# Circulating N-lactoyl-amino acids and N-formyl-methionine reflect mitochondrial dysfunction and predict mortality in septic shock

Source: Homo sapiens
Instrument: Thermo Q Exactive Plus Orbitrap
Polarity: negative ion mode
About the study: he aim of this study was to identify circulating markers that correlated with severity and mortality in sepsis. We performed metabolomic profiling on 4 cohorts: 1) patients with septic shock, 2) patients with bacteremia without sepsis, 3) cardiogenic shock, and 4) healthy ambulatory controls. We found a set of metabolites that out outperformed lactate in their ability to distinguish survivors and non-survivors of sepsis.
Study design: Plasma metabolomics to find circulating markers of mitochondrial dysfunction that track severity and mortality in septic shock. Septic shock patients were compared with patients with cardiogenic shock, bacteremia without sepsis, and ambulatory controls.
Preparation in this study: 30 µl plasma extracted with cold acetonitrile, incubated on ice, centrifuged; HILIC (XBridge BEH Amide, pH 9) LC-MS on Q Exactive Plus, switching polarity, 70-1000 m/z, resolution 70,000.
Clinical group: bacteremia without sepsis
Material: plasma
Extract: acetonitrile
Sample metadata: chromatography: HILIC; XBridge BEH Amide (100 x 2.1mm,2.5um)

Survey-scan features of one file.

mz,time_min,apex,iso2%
306.041,4.52,5.9e4,-
93.046,4.52,5.7e4,-
200.043,4.52,5.5e4,-
196.073,4.52,5.2e4,-
189.067,4.52,5.1e4,-
264.086,4.52,4.1e4,-
331.095,4.52,3.7e4,-
267.091,4.52,2.9e4,-
178.062,4.52,2.9e4,-
300.112,4.54,9.0e5,-
74.025,4.54,8.0e5,-
222.135,4.54,7.3e5,-
230.047,4.54,6.9e5,-
84.951,4.54,6.3e5,-
206.002,4.54,5.4e5,-
163.061,4.54,4.5e5,-
88.041,4.54,4.1e5,-
215.104,4.54,3.5e5,-
145.070,4.54,2.6e5,-
220.083,4.54,2.1e5,-
207.999,4.54,2.0e5,-
270.040,4.54,1.9e5,-
193.035,4.54,1.8e5,-
363.141,4.54,1.5e5,-
138.017,4.54,1.2e5,-
312.050,4.54,1.2e5,-
173.994,4.54,1.1e5,-
346.100,4.54,1.1e5,-
232.026,4.54,1.0e5,-
367.065,4.54,1.0e5,-
337.125,4.54,9.6e4,-
176.056,4.54,9.2e4,-
246.021,4.54,7.7e4,-
122.025,4.54,7.0e4,-
157.037,4.54,6.6e4,-
211.052,4.54,5.7e4,-
176.039,4.54,5.7e4,-
394.053,4.54,5.2e4,-
141.023,4.54,4.7e4,-
352.043,4.54,4.4e4,-
